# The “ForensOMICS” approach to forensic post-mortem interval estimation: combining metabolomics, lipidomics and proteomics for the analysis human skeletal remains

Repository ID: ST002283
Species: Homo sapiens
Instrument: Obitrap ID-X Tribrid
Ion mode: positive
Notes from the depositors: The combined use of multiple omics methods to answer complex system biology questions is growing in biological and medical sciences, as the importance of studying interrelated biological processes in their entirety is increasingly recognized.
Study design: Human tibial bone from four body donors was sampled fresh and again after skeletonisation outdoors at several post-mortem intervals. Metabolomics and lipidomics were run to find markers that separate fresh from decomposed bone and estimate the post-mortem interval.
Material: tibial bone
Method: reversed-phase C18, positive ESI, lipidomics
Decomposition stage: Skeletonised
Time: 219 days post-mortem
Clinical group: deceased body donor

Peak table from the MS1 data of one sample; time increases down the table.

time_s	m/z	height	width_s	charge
601	822.717	4.6e5	7	1
601	549.522	4.2e5	3	-
601	902.627	3.9e5	12	-
601	904.757	3.4e5	10	-
601	933.792	3.3e5	12	-
601	470.350	2.8e5	13	-
601	770.722	2.8e5	4	1
601	961.824	2.7e5	10	-
601	409.372	2.5e5	11	-
601	778.762	2.4e5	3	-
601	836.654	2.1e5	4	-
601	1126.828	2.1e5	16	-
601	906.257	2.0e5	11	-
601	665.462	1.9e5	12	-
601	863.749	1.9e5	7	-
601	907.776	1.8e5	6	-
601	814.710	1.7e5	4	-
602	563.068	6.6e5	21	-
602	476.306	3.0e5	24	-
602	539.718	2.7e5	2	-
602	598.418	2.3e5	5	-
602	392.374	2.2e5	25	-
602	783.561	1.9e5	6	-
603	627.100	1.8e5	7	-
603	795.688	1.7e5	3	-
604	664.587	7.6e5	5	1
604	932.789	6.1e5	11	-
604	529.461	5.6e5	5	1
604	786.696	4.4e5	6	1
604	960.820	3.2e5	12	-
604	958.805	2.4e5	12	-
604	763.620	2.1e5	6	-
604	487.360	1.8e5	14	-
604	473.399	1.8e5	3	-
604	531.386	1.8e5	6	-
604	545.456	1.7e5	4	-
604	723.628	6.6e5	6	1
604	757.754	4.0e5	5	1
604	672.626	1.7e5	2	-
606	549.521	3.8e5	5	1
